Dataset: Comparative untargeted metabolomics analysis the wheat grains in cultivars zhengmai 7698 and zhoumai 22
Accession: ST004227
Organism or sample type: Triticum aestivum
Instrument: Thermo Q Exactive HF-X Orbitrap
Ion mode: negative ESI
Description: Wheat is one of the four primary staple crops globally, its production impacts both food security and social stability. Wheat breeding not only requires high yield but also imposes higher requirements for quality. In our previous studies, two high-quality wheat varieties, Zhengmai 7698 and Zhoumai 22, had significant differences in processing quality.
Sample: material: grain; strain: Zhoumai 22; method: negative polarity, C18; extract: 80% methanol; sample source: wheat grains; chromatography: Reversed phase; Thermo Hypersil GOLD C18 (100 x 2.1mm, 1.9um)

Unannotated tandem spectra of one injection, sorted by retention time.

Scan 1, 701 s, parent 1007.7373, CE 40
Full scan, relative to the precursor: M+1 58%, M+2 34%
msms:
- [1007.7372, 667]
- [711.5677, 194]
- [711.4517, 220]
- [300.9845, 999]
- [287.0326, 163]
- [279.2342, 856]
- [263.7464, 146]
- [255.2357, 271]

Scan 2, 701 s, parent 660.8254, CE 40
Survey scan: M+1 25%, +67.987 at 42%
msms:
- [617.1234, 235]
- [545.7181, 247]
- [350.2139, 278]
- [315.6591, 213]
- [301.0134, 877]
- [300.9695, 999]
- [133.1590, 224]
- [63.9230, 256]

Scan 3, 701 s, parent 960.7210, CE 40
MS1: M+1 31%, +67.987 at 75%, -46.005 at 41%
msms:
- [941.5421, 138]
- [710.9402, 273]
- [341.3724, 125]
- [300.9822, 999]
- [196.2228, 140]
- [112.1346, 152]
- [80.9889, 123]

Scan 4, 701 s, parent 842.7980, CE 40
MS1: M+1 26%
msms:
- [710.9162, 271]
- [301.0355, 402]
- [300.9772, 999]
- [258.3031, 334]
- [221.7443, 455]
- [155.0931, 241]
- [107.0985, 315]
- [66.0257, 266]

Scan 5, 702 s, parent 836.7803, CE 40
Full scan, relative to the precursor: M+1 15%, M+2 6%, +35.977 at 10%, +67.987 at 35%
msms:
- [361.2792, 623]
- [300.9766, 999]
- [202.2438, 558]
- [90.9206, 490]
- [74.9044, 458]

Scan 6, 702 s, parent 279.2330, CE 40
msms:
- [279.2330, 999]
- [250.9195, 342]
- [222.9249, 195]
- [217.0754, 100]
- [174.9554, 282]
- [164.9266, 203]
- [148.9564, 843]
- [146.9602, 330]
- [136.9313, 78]
- [120.9610, 631]

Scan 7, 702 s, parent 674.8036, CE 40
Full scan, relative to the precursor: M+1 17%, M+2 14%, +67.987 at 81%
msms:
- [666.6428, 294]
- [374.0506, 346]
- [329.1923, 287]
- [301.0154, 673]
- [300.9733, 999]

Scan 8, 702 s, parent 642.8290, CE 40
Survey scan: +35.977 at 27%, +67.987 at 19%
msms:
- [469.3346, 150]
- [300.9939, 999]
- [218.9263, 136]
- [112.9746, 137]

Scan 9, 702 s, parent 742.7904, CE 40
msms:
- [711.4087, 48]
- [711.2664, 67]
- [300.9986, 277]
- [282.2563, 36]
- [281.2523, 68]
- [279.2332, 999]
- [255.2332, 372]
- [168.0437, 61]
- [152.9965, 65]
- [78.9579, 204]

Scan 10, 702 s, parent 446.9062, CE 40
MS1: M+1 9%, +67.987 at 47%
msms:
- [310.9348, 48]
- [242.9433, 442]
- [174.9553, 999]
- [146.9602, 435]

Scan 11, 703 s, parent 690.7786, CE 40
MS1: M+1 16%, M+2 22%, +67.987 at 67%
msms:
- [558.4169, 211]
- [323.7115, 187]
- [300.9994, 999]
- [273.8189, 164]
- [159.1250, 203]
- [114.0175, 184]

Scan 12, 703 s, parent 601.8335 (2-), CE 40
msms:
- [895.6038, 66]
- [836.2127, 63]
- [487.1531, 65]
- [301.0164, 107]
- [300.9776, 154]
- [218.6437, 62]
- [214.1484, 999]
- [159.2234, 69]
- [141.3119, 61]
- [90.8747, 65]

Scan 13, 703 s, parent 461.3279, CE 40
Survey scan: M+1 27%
msms:
- [461.3274, 999]
- [399.3340, 169]
- [343.3059, 103]
- [330.8458, 141]
- [324.9682, 84]
- [300.9950, 114]
- [279.2369, 169]
- [174.9581, 228]
- [152.9969, 180]
- [146.9621, 144]

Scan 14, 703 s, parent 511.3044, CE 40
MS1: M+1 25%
msms:
- [511.3049, 994]
- [312.9043, 61]
- [306.9173, 282]
- [304.9151, 149]
- [300.9732, 81]
- [283.2642, 999]
- [174.9556, 429]
- [152.9952, 345]
- [146.9603, 269]
- [78.9580, 138]

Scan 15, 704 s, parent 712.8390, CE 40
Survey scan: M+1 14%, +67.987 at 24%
msms:
- [710.7524, 315]
- [540.6857, 185]
- [301.0021, 999]
- [278.7791, 168]
- [101.8782, 143]

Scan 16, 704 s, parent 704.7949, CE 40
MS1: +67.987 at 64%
msms:
- [564.4358, 137]
- [524.5986, 150]
- [489.5620, 148]
- [431.8810, 155]
- [397.8723, 154]
- [300.9996, 999]
- [279.0818, 151]
- [242.8325, 143]

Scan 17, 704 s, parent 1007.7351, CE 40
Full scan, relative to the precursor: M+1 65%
msms:
- [1007.7401, 680]
- [606.0411, 179]
- [539.9890, 137]
- [511.8654, 134]
- [366.7497, 133]
- [336.7267, 152]
- [300.9782, 554]
- [279.2328, 999]
- [255.2349, 161]

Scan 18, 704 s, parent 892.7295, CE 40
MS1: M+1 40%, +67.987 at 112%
msms:
- [710.5707, 345]
- [707.0242, 297]
- [546.5058, 274]
- [301.0642, 259]
- [301.0022, 999]
- [300.9457, 371]
- [291.1898, 233]
- [256.1284, 251]
- [125.8354, 220]

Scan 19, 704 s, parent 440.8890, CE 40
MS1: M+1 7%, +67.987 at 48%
msms:
- [304.9141, 811]
- [213.8336, 53]
- [213.8070, 58]
- [174.9554, 999]
- [146.9602, 616]
- [118.9650, 60]

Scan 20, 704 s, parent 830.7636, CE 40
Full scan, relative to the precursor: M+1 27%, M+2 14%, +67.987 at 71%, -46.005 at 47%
msms:
- [620.1219, 123]
- [468.5741, 129]
- [300.9951, 344]
- [215.0809, 999]
- [215.0547, 421]
- [174.9564, 140]

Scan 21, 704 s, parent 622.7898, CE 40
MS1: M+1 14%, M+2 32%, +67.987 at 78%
msms:
- [300.9989, 999]
- [174.9572, 154]
- [164.9283, 174]
- [133.8918, 107]
- [54.0642, 102]

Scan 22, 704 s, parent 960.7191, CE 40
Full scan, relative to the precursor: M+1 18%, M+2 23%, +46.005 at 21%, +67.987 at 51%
msms:
- [711.0093, 354]
- [592.4987, 168]
- [383.2040, 207]
- [318.0562, 167]
- [310.2440, 153]
- [300.9788, 999]
- [127.0996, 150]

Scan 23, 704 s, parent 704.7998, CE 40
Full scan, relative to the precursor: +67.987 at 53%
msms:
- [367.2318, 175]
- [300.9893, 999]
- [102.3261, 169]
- [95.9548, 146]
- [91.7431, 169]
- [77.7268, 157]
- [62.4925, 330]
- [62.4894, 235]

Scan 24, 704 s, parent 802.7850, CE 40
msms:
- [742.5408, 102]
- [552.6339, 71]
- [327.7209, 71]
- [301.0179, 118]
- [300.9702, 130]
- [300.9518, 101]
- [279.2328, 999]
- [255.2331, 421]
- [233.1477, 74]
- [78.9586, 85]

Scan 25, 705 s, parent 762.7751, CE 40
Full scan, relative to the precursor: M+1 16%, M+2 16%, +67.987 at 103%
msms:
- [232.2709, 634]
- [213.9604, 616]
- [174.9568, 999]
- [67.0343, 507]
- [62.9742, 488]

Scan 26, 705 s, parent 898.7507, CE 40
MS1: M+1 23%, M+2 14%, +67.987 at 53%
msms:
- [710.1284, 346]
- [301.0134, 999]
- [300.9625, 694]
- [220.1443, 482]
- [220.1243, 585]
- [220.1034, 251]
- [171.9029, 301]

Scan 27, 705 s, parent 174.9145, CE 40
msms:
- [160.9761, 31]
- [146.9602, 999]
- [118.9651, 298]

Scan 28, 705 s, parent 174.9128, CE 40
msms:
- [160.9760, 30]
- [146.9603, 999]
- [118.9652, 305]

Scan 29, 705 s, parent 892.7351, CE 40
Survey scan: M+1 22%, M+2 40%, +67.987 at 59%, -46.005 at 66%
msms:
- [301.0101, 144]
- [300.9767, 181]
- [215.7426, 999]
- [206.9302, 114]
- [104.7493, 101]
- [89.5555, 101]
- [74.3993, 94]
- [71.1365, 96]
- [62.4020, 175]

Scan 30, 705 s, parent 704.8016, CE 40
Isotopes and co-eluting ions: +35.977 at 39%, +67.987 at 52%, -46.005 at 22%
msms:
- [596.7391, 241]
- [484.9319, 266]
- [301.0118, 999]
- [300.9680, 719]
- [261.1737, 249]

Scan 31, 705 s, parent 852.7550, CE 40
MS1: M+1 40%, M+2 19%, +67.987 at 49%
msms:
- [506.4128, 326]
- [493.2057, 362]
- [423.7163, 347]
- [301.0159, 999]
- [300.9648, 551]
- [206.0976, 379]

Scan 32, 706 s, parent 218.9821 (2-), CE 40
msms:
- [300.9916, 120]
- [218.9827, 728]
- [214.0359, 356]
- [190.9869, 999]
- [188.9708, 165]
- [172.9764, 480]
- [170.9603, 341]
- [146.9603, 120]
- [142.9673, 91]
- [89.0233, 801]

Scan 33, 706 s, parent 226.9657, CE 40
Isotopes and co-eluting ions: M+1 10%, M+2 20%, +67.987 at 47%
msms:
- [206.9894, 44]
- [162.9984, 79]
- [158.9778, 999]
- [142.9932, 58]
- [130.9827, 831]
- [114.9877, 166]
- [110.9748, 119]
- [102.9876, 125]
- [86.9927, 99]
- [70.9982, 50]

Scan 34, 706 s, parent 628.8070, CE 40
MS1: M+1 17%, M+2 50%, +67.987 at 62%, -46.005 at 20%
msms:
- [301.0112, 999]
- [300.9679, 563]
- [287.8781, 277]
- [185.4893, 273]
- [92.5548, 248]
- [90.3595, 271]
- [67.5023, 222]
- [63.1219, 247]
- [62.4925, 626]

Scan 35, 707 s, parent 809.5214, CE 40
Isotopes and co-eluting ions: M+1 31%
msms:
- [441.7993, 329]
- [300.9940, 999]
- [255.2372, 882]
- [238.7938, 398]
- [70.8864, 314]
- [64.8910, 270]

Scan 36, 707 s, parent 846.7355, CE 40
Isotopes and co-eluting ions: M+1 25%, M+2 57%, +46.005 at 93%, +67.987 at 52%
msms:
- [709.9720, 321]
- [520.3694, 294]
- [512.5882, 270]
- [350.3736, 276]
- [300.9984, 999]
- [300.9395, 236]
- [59.9154, 268]

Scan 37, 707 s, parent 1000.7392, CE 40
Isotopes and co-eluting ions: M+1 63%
msms:
- [1000.7432, 608]
- [955.9554, 44]
- [734.3456, 35]
- [709.7942, 73]
- [428.8214, 31]
- [330.8507, 32]
- [301.0028, 198]
- [279.2330, 999]
- [277.2473, 35]
- [78.9585, 127]

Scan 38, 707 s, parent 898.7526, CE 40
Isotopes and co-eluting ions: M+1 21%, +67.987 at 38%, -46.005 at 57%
msms:
- [515.2633, 95]
- [302.9754, 110]
- [301.0020, 168]
- [300.9691, 130]
- [215.0906, 999]
- [162.8861, 82]

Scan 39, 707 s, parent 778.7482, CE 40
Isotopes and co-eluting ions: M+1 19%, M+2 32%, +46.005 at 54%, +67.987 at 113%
msms:
- [648.7133, 274]
- [642.7811, 305]
- [503.1204, 346]
- [300.9951, 999]
- [164.0894, 305]
- [91.9411, 279]

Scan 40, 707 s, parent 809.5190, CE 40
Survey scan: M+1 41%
msms:
- [525.6315, 325]
- [375.4424, 345]
- [340.9197, 371]
- [300.9761, 999]
- [255.2361, 480]
- [59.9775, 295]

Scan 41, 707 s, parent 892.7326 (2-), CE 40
msms:
- [1742.0426, 261]
- [1035.6271, 291]
- [465.2269, 270]
- [348.5957, 215]
- [301.0408, 319]
- [300.9820, 999]
- [221.7441, 483]
- [221.7233, 370]
- [209.4126, 228]
- [126.2178, 228]

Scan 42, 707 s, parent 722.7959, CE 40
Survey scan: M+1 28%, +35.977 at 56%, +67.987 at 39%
msms:
- [710.6359, 648]
- [301.0160, 635]
- [300.9724, 999]
- [244.1654, 261]

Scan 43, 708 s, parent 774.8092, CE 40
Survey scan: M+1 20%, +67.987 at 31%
msms:
- [711.5391, 363]
- [535.0742, 158]
- [300.9822, 999]
- [181.8188, 166]
- [161.1516, 154]
- [78.9345, 148]
- [55.0227, 156]

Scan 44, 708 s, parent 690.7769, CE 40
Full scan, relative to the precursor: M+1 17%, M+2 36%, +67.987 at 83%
msms:
- [525.1930, 135]
- [475.7562, 142]
- [300.9885, 999]
- [204.9508, 145]
- [155.9599, 136]
- [56.9478, 105]

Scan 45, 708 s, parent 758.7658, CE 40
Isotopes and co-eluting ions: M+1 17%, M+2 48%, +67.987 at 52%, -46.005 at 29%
msms:
- [734.3669, 474]
- [708.1553, 479]
- [502.4993, 516]
- [383.2311, 482]
- [364.9705, 444]
- [355.7449, 456]
- [348.2874, 503]
- [301.0089, 999]
- [74.8905, 387]

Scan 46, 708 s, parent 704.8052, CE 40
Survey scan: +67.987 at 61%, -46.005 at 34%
msms:
- [378.6710, 303]
- [378.3073, 302]
- [301.0126, 645]
- [300.9709, 999]
- [290.2119, 319]
- [238.2524, 310]
- [131.1686, 349]
- [126.9584, 286]
- [79.1021, 332]
- [50.9823, 322]

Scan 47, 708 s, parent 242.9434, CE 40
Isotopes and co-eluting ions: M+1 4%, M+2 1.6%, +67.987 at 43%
msms:
- [174.9555, 999]
- [146.9603, 724]
- [118.9652, 159]

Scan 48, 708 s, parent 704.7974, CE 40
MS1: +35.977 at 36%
msms:
- [506.5755, 218]
- [408.6641, 211]
- [300.9833, 392]
- [216.2130, 999]
- [216.1864, 911]

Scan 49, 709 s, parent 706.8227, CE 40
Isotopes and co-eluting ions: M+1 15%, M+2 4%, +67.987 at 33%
msms:
- [393.7246, 614]
- [174.9565, 999]
- [169.9887, 635]
- [50.9286, 589]

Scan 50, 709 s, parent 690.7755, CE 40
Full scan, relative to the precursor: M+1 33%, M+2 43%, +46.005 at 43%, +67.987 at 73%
msms:
- [301.0144, 877]
- [300.9702, 999]
- [255.9898, 321]
- [132.0392, 308]
- [96.8928, 289]

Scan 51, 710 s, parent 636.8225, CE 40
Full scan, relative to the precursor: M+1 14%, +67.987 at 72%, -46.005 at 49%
msms:
- [560.3550, 141]
- [542.0568, 135]
- [419.6554, 139]
- [361.6969, 135]
- [348.0385, 136]
- [300.9947, 999]
- [261.9253, 152]
- [241.1272, 129]
- [174.9563, 172]

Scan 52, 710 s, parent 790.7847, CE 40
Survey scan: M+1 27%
msms:
- [550.8092, 66]
- [300.9949, 267]
- [239.8389, 71]
- [214.1070, 999]
- [185.1418, 66]

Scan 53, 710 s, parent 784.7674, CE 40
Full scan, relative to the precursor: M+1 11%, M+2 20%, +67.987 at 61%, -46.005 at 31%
msms:
- [492.5494, 362]
- [414.1510, 310]
- [300.9743, 999]
- [296.8486, 278]
- [174.9569, 357]
- [158.9074, 292]

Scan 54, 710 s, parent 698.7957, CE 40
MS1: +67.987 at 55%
msms:
- [629.5151, 254]
- [586.7969, 198]
- [452.1621, 203]
- [363.1620, 222]
- [300.9765, 999]
- [178.1726, 202]

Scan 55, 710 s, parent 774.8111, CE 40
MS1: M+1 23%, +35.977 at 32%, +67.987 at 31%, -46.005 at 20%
msms:
- [624.0487, 137]
- [469.8465, 104]
- [458.1945, 130]
- [309.1856, 133]
- [300.9888, 599]
- [270.9300, 120]
- [214.1508, 935]
- [214.1245, 999]
- [148.0533, 115]
- [55.9552, 105]

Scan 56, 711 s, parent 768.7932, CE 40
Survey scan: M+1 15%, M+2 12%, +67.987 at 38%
msms:
- [710.4255, 215]
- [670.9391, 143]
- [648.5956, 142]
- [459.9865, 143]
- [300.9903, 999]

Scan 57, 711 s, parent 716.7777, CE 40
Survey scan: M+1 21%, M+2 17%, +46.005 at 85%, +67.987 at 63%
msms:
- [591.8443, 451]
- [551.3073, 456]
- [300.9975, 999]
- [235.7336, 390]
- [105.0173, 406]
- [101.0813, 351]
- [79.0038, 354]

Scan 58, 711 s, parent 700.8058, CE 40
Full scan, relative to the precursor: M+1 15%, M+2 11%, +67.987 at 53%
msms:
- [564.8397, 154]
- [489.5158, 143]
- [434.8797, 286]
- [304.9183, 297]
- [300.9727, 326]
- [215.0092, 675]
- [214.9826, 999]
- [195.7984, 141]
- [174.9580, 417]
- [120.9351, 141]

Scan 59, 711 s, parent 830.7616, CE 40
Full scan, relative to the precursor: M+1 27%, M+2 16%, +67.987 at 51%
msms:
- [711.0540, 294]
- [322.1028, 174]
- [300.9895, 999]
- [286.1551, 161]
- [129.0095, 152]

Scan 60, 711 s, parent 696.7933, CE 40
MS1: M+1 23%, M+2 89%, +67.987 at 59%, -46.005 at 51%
msms:
- [518.9645, 122]
- [518.0481, 148]
- [429.4891, 132]
- [303.7700, 139]
- [301.0215, 288]
- [300.9794, 999]
- [241.2756, 123]
- [211.9444, 113]
- [170.9568, 121]
- [90.0534, 149]

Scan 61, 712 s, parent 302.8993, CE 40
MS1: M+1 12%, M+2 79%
msms:
- [300.9709, 96]
- [234.9156, 95]
- [174.9549, 116]
- [172.8672, 209]
- [170.8725, 70]
- [166.9232, 999]
- [146.9606, 130]
- [138.9282, 406]
- [128.8790, 280]
- [126.8815, 103]

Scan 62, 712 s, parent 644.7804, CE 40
msms:
- [378.6579, 275]
- [300.9952, 999]
- [298.8798, 285]
- [180.1894, 247]
- [174.9565, 309]
- [142.0863, 323]
- [63.0703, 246]
- [59.0017, 260]

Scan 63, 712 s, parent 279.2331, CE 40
msms:
- [279.2330, 999]
- [250.9199, 136]
- [174.9554, 157]
- [164.9266, 442]
- [148.9583, 319]
- [146.9604, 161]
- [136.9313, 173]
- [120.9621, 280]
- [120.9541, 96]
- [104.9588, 84]

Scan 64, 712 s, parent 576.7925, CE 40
msms:
- [440.8221, 64]
- [372.9007, 159]
- [304.9143, 952]
- [294.8855, 149]
- [217.8498, 91]
- [217.8239, 65]
- [174.9555, 999]
- [164.9267, 195]
- [146.9603, 618]
- [136.9330, 75]

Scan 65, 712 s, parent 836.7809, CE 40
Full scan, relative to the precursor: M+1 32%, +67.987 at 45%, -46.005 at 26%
msms:
- [614.7021, 115]
- [461.7289, 97]
- [300.9944, 347]
- [252.2965, 99]
- [214.8372, 999]
- [214.8113, 274]
- [190.1114, 103]
- [177.8169, 110]
- [156.0309, 88]
- [105.0449, 110]

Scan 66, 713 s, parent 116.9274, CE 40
msms:
- [116.9278, 999]
- [99.9251, 226]
- [95.9794, 100]

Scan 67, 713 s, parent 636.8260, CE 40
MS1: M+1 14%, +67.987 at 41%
msms:
- [404.4478, 361]
- [300.9960, 999]
- [267.4978, 340]
- [221.7383, 688]
- [221.7164, 682]
- [219.7178, 310]
- [174.9570, 319]
- [62.4525, 291]
- [58.7813, 315]

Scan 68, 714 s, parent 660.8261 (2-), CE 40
msms:
- [1284.4972, 89]
- [1147.0312, 71]
- [919.5911, 74]
- [560.8503, 63]
- [440.0795, 63]
- [300.9771, 247]
- [213.7804, 999]
- [152.9935, 104]
- [146.9596, 76]
- [120.7134, 62]

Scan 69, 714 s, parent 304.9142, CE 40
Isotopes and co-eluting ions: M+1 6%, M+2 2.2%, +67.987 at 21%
msms:
- [304.9142, 101]
- [174.9554, 999]
- [146.9603, 638]
- [118.9652, 129]

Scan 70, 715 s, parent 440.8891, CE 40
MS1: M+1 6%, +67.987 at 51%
msms:
- [304.9142, 934]
- [213.8262, 89]
- [174.9554, 999]
- [146.9603, 615]
- [118.9651, 53]

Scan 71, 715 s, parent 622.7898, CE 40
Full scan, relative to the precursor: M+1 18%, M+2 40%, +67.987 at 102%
msms:
- [392.9943, 94]
- [301.0035, 322]
- [214.6405, 999]
- [214.6139, 373]
- [159.3726, 103]
- [140.6596, 113]
- [134.6180, 90]
- [62.4226, 210]

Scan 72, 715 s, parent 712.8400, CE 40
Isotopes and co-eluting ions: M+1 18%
msms:
- [507.0382, 208]
- [333.9231, 197]
- [300.9790, 999]
- [193.8334, 195]
- [159.1518, 197]

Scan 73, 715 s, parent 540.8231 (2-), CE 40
msms:
- [480.3113, 337]
- [320.8925, 200]
- [304.9182, 224]
- [301.0009, 263]
- [255.2324, 412]
- [214.0066, 239]
- [213.9807, 823]
- [174.9553, 999]
- [146.9605, 407]
- [146.9398, 170]

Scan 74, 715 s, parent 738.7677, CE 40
msms:
- [522.2433, 103]
- [301.0126, 191]
- [300.9697, 178]
- [300.9468, 138]
- [279.2325, 999]
- [152.9969, 402]
- [119.9329, 91]
- [84.9492, 100]
- [79.0657, 100]
- [78.9585, 377]

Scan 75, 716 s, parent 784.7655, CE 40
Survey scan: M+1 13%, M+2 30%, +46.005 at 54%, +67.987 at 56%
msms:
- [300.9984, 305]
- [216.0211, 999]
- [215.9956, 281]
- [171.9452, 120]
- [86.9837, 138]
- [65.0553, 115]

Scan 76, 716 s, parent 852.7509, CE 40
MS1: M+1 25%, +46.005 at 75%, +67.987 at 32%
msms:
- [528.9360, 348]
- [527.2631, 335]
- [421.5152, 371]
- [301.0082, 999]
- [300.9559, 528]
- [265.7426, 352]
- [159.1436, 361]
- [107.0465, 330]
- [65.9681, 321]

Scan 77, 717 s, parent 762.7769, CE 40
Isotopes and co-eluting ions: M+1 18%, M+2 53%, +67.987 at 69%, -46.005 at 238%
msms:
- [630.3110, 333]
- [262.5201, 253]
- [241.6776, 306]
- [220.5273, 999]
- [146.6380, 226]
- [126.1563, 265]
- [65.6893, 220]

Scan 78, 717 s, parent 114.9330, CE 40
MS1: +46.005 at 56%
msms:
- [107.1830, 508]
- [92.4750, 552]
- [86.8167, 516]
- [83.9046, 482]
- [77.3997, 459]
- [62.4265, 999]
- [53.4995, 401]

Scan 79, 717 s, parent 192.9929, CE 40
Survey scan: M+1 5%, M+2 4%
msms:
- [192.9927, 403]
- [149.0028, 999]
- [105.0127, 591]
- [90.9324, 77]
- [61.0228, 111]

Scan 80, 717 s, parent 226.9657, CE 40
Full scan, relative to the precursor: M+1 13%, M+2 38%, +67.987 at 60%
msms:
- [215.8374, 173]
- [164.9286, 72]
- [158.9778, 999]
- [150.9144, 90]
- [142.9928, 61]
- [130.9827, 813]
- [114.9877, 212]
- [102.9874, 139]
- [86.9931, 74]
- [70.9983, 56]

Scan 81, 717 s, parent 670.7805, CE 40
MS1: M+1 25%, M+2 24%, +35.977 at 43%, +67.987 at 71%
msms:
- [381.9539, 515]
- [301.0141, 999]
- [300.9700, 766]
- [105.0452, 521]
- [76.0851, 575]

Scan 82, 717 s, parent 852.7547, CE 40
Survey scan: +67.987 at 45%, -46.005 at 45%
msms:
- [710.7892, 336]
- [602.5110, 229]
- [301.0071, 999]
- [300.9653, 344]
- [125.0119, 212]
- [123.9886, 211]
- [91.0640, 228]
- [89.0419, 205]

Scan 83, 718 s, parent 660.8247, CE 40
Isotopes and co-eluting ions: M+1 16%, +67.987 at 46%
msms:
- [574.6223, 91]
- [486.8135, 93]
- [300.9869, 388]
- [214.0434, 999]
- [214.0175, 420]
- [62.9378, 82]

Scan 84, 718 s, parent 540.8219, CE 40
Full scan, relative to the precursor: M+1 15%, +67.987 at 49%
msms:
- [480.3161, 342]
- [304.9160, 203]
- [300.9940, 999]
- [255.2365, 457]
- [174.9556, 970]
- [146.9615, 446]
- [146.9393, 191]
- [118.9661, 135]
- [94.1327, 123]
- [78.9584, 151]

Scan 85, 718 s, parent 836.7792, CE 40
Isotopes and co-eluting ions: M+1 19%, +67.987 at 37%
msms:
- [818.8977, 232]
- [710.5260, 287]
- [709.8217, 176]
- [653.1746, 184]
- [301.0027, 999]
- [289.3318, 162]
- [269.8858, 155]
- [208.1767, 187]

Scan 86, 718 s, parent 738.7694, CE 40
msms:
- [586.8419, 159]
- [301.0141, 291]
- [300.9782, 397]
- [279.2330, 999]
- [199.0946, 165]
- [152.9960, 495]
- [128.8459, 187]
- [127.8714, 162]
- [78.9584, 434]
- [64.9844, 158]

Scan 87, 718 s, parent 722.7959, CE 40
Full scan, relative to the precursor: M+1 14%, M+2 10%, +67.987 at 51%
msms:
- [493.7784, 466]
- [382.1098, 482]
- [300.9895, 999]
- [55.9412, 465]

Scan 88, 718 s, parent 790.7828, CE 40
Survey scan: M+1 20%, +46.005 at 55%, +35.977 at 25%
msms:
- [473.3673, 102]
- [329.6845, 83]
- [300.9839, 358]
- [215.1657, 93]
- [214.0807, 383]
- [214.0545, 999]
- [188.1779, 88]
- [55.0630, 77]

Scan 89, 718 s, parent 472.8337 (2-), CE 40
msms:
- [712.0029, 179]
- [320.8915, 145]
- [304.9169, 181]
- [300.9871, 511]
- [245.0333, 116]
- [190.9302, 362]
- [174.9552, 999]
- [146.9620, 448]
- [146.9382, 406]
- [102.9487, 321]

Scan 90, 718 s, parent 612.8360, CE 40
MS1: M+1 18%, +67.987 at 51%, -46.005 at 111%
msms:
- [301.0063, 999]
- [300.9639, 715]
- [271.0165, 436]
- [260.2334, 482]
- [220.1481, 618]
- [220.1276, 875]
- [133.9297, 365]

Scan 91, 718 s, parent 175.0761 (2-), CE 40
msms:
- [146.9603, 999]
- [118.9652, 225]

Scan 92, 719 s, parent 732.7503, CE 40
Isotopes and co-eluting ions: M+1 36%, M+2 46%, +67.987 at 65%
msms:
- [307.7708, 204]
- [301.0100, 275]
- [300.9775, 209]
- [231.1022, 237]
- [221.0591, 999]

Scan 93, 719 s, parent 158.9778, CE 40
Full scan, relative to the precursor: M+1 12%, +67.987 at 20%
msms:
- [158.9776, 76]
- [130.9827, 999]
- [114.9877, 86]
- [102.9876, 307]
- [86.9927, 123]
- [70.9977, 65]

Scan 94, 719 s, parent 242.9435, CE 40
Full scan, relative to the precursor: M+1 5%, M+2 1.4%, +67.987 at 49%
msms:
- [174.9554, 999]
- [146.9603, 723]
- [118.9652, 154]

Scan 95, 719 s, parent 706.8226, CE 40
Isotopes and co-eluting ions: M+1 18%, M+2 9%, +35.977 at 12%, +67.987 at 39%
msms:
- [440.9792, 60]
- [300.9931, 316]
- [213.9627, 999]
- [86.0352, 57]
- [75.8937, 52]
- [54.8935, 55]
